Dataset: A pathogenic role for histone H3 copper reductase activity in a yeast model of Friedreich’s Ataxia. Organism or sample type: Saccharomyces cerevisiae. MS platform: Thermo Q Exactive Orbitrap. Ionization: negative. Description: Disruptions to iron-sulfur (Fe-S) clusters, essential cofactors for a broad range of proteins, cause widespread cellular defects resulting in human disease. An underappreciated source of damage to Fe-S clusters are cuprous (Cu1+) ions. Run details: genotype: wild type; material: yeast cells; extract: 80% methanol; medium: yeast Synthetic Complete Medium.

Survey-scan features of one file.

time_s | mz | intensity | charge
366 | 194.0657 | 1.5e5 | -
366 | 373.2190 | 1.3e5 | -
366 | 136.9899 | 1.0e5 | -
366 | 154.0858 | 1.0e5 | -
366 | 512.2814 | 1.0e5 | -
366 | 329.1232 | 8.0e4 | -
366 | 72.9916 | 7.9e4 | -
369 | 368.1816 | 9.2e5 | -
369 | 161.0553 | 8.8e5 | -
369 | 272.1244 | 7.4e5 | -
369 | 429.1708 | 5.8e5 | -
369 | 180.0759 | 4.2e5 | -
369 | 414.1605 | 4.2e5 | -
369 | 332.1342 | 4.2e5 | -
369 | 294.1177 | 3.9e5 | -
369 | 291.1017 | 3.7e5 | -
369 | 374.1560 | 3.5e5 | -
369 | 410.1587 | 3.4e5 | -
369 | 180.0371 | 3.1e5 | -
369 | 352.0630 | 2.9e5 | -
369 | 308.1606 | 2.8e5 | -
369 | 333.1404 | 2.6e5 | -
369 | 206.0447 | 2.6e5 | -
369 | 180.0016 | 2.5e5 | -
369 | 292.1657 | 2.3e5 | -
369 | 479.1767 | 2.2e5 | -
369 | 400.2301 | 2.0e5 | -
369 | 390.1633 | 1.8e5 | -
369 | 366.1296 | 1.4e5 | -
369 | 342.1183 | 1.4e5 | -
369 | 356.1567 | 1.2e5 | -
369 | 186.0756 | 9.0e4 | -
371 | 361.1397 | 1.5e6 | -
371 | 223.0713 | 1.4e6 | -
371 | 391.1534 | 1.4e6 | 1
371 | 178.0530 | 1.1e6 | -
371 | 240.9931 | 8.7e5 | -
371 | 345.2131 | 5.6e5 | -
371 | 362.1016 | 4.9e5 | -
371 | 500.2080 | 4.1e5 | -
371 | 208.0602 | 4.0e5 | -
371 | 163.0386 | 3.8e5 | -
371 | 243.1453 | 3.8e5 | -
371 | 318.0753 | 3.6e5 | -
371 | 181.0622 | 3.4e5 | -
371 | 342.1658 | 3.3e5 | -
371 | 316.0874 | 3.1e5 | -
371 | 339.1092 | 3.0e5 | -
371 | 202.0473 | 2.8e5 | -
371 | 438.0996 | 2.6e5 | -
371 | 342.1408 | 2.4e5 | -
371 | 267.1090 | 2.3e5 | -
371 | 456.1825 | 2.3e5 | -
371 | 341.0979 | 2.2e5 | -
371 | 425.1766 | 2.0e5 | -
371 | 398.2395 | 1.9e5 | -
371 | 479.2095 | 1.8e5 | -
371 | 320.1717 | 1.6e5 | -
371 | 289.0687 | 1.5e5 | -
371 | 119.0486 | 1.2e5 | -
371 | 408.1731 | 1.1e5 | -
371 | 234.0973 | 1.1e5 | -
371 | 363.1510 | 9.8e4 | -
374 | 435.1395 | 1.1e6 | 1
374 | 242.1136 | 8.9e5 | 1
374 | 476.1428 | 6.2e5 | -
374 | 373.1717 | 5.2e5 | -
374 | 237.0606 | 4.7e5 | -
374 | 411.1721 | 3.8e5 | -
374 | 360.1294 | 3.2e5 | -
374 | 226.0823 | 3.1e5 | -
374 | 428.1329 | 3.0e5 | -
374 | 303.1300 | 3.0e5 | -
374 | 387.1875 | 2.1e5 | -
374 | 142.0131 | 2.0e5 | -
374 | 289.1033 | 1.8e5 | -
374 | 452.1987 | 1.7e5 | -
374 | 180.0961 | 1.6e5 | -
374 | 513.2283 | 1.6e5 | -
374 | 407.1560 | 1.5e5 | -
374 | 336.1194 | 1.5e5 | -
374 | 386.2401 | 1.4e5 | -
374 | 320.1275 | 1.4e5 | -
374 | 297.1013 | 1.3e5 | -
374 | 419.1588 | 1.2e5 | -
374 | 429.1973 | 9.2e4 | -
374 | 180.0791 | 8.3e4 | -
374 | 393.1407 | 7.8e4 | -
374 | 304.1438 | 7.2e4 | -
377 | 372.2240 | 6.0e5 | 1
377 | 276.1379 | 2.4e5 | -
377 | 399.1610 | 1.8e5 | -
377 | 385.1454 | 1.4e5 | -
377 | 247.0536 | 1.3e5 | -
377 | 378.1506 | 1.2e5 | -
377 | 426.1716 | 1.2e5 | -
377 | 447.1834 | 1.1e5 | -
377 | 250.0925 | 1.1e5 | -
377 | 201.1233 | 8.8e4 | -
377 | 499.2128 | 7.9e4 | -
377 | 146.0233 | 7.1e4 | -
377 | 275.1353 | 6.9e4 | -
380 | 277.0855 | 1.3e6 | 1
380 | 367.1041 | 5.3e5 | 1
380 | 359.1020 | 4.2e5 | -
380 | 201.0868 | 3.9e5 | -
380 | 220.0815 | 3.1e5 | -
380 | 325.1241 | 2.2e5 | -
380 | 387.1510 | 2.2e5 | -
380 | 401.2140 | 2.2e5 | -
380 | 456.2448 | 1.7e5 | -
380 | 289.0856 | 1.6e5 | -
380 | 366.1078 | 1.5e5 | -
380 | 495.1930 | 1.3e5 | -
380 | 630.2477 | 1.1e5 | -
380 | 337.0936 | 9.9e4 | -
380 | 287.0878 | 9.5e4 | -
380 | 244.1295 | 7.9e4 | -
380 | 275.0876 | 7.2e4 | -
380 | 86.0233 | 7.1e4 | -
383 | 323.0779 | 1.5e6 | 1
383 | 315.0922 | 1.1e6 | -
383 | 389.1290 | 7.0e5 | -
383 | 381.1504 | 5.3e5 | 1
383 | 378.1330 | 4.7e5 | 1
383 | 418.1376 | 4.7e5 | 1
383 | 291.0650 | 4.1e5 | -
383 | 322.0816 | 3.9e5 | -
383 | 331.1765 | 2.4e5 | -
383 | 114.0183 | 2.1e5 | -
383 | 283.0676 | 2.1e5 | -
383 | 152.5331 | 2.1e5 | -
383 | 215.1390 | 1.9e5 | -
383 | 397.1147 | 1.7e5 | -
383 | 356.1179 | 1.3e5 | -
383 | 242.0904 | 7.5e4 | -
383 | 254.0661 | 7.4e4 | -
383 | 77.0130 | 5.9e4 | -
386 | 321.1116 | 5.6e5 | 1
386 | 279.0521 | 3.9e5 | -
386 | 71.0123 | 2.8e5 | -
386 | 344.1011 | 2.6e5 | -
386 | 135.0337 | 2.5e5 | -
386 | 327.0921 | 2.1e5 | -
386 | 162.0394 | 2.0e5 | -
386 | 290.0876 | 1.6e5 | -
386 | 359.1827 | 1.5e5 | -
386 | 457.2025 | 1.0e5 | -
386 | 294.0643 | 9.8e4 | -
386 | 100.0389 | 9.5e4 | -
386 | 625.2142 | 7.3e4 | -
386 | 599.1872 | 7.0e4 | -
386 | 594.2010 | 5.8e4 | -
389 | 373.2082 | 1.0e6 | 1
389 | 174.9975 | 9.4e5 | -
389 | 159.0397 | 7.7e5 | 1
389 | 175.0270 | 5.5e5 | -
389 | 417.1616 | 4.0e5 | -
389 | 247.0927 | 3.9e5 | -
389 | 175.1238 | 3.9e5 | -
389 | 173.0922 | 1.3e5 | -
389 | 637.2132 | 1.3e5 | -
389 | 513.1029 | 6.9e4 | -
389 | 141.0290 | 6.3e4 | -
389 | 146.0267 | 5.4e4 | -
392 | 175.0330 | 9.9e5 | -
392 | 429.1597 | 4.9e5 | 1
392 | 355.1135 | 4.8e5 | -
392 | 175.0898 | 4.2e5 | -
392 | 175.0471 | 4.1e5 | -
392 | 374.1305 | 4.1e5 | -
392 | 175.0742 | 3.8e5 | -
392 | 353.2183 | 3.1e5 | -
392 | 367.1231 | 2.8e5 | -
392 | 363.1096 | 2.4e5 | -
392 | 498.2653 | 2.2e5 | -
392 | 285.1197 | 1.4e5 | -
392 | 351.1288 | 1.1e5 | -
392 | 454.2178 | 1.1e5 | -
392 | 379.1034 | 8.3e4 | -
392 | 253.1058 | 7.4e4 | -
392 | 175.2441 | 6.1e4 | -
392 | 162.9564 | 5.7e4 | -
394 | 115.0385 | 1.5e6 | 1
394 | 296.0978 | 1.0e6 | -
394 | 113.0593 | 7.8e5 | -
394 | 296.0801 | 7.4e5 | 1
394 | 420.2341 | 5.3e5 | 1
394 | 157.0492 | 4.9e5 | -
394 | 131.0699 | 3.9e5 | -
394 | 355.1237 | 3.3e5 | -
394 | 85.0642 | 1.8e5 | -
394 | 542.1660 | 1.1e5 | -
394 | 208.0640 | 1.1e5 | -
394 | 267.0978 | 7.7e4 | -
394 | 402.2345 | 7.3e4 | -
394 | 433.1552 | 7.2e4 | -
394 | 152.0704 | 6.4e4 | -
394 | 388.2271 | 4.7e4 | -
397 | 175.0363 | 7.7e5 | -
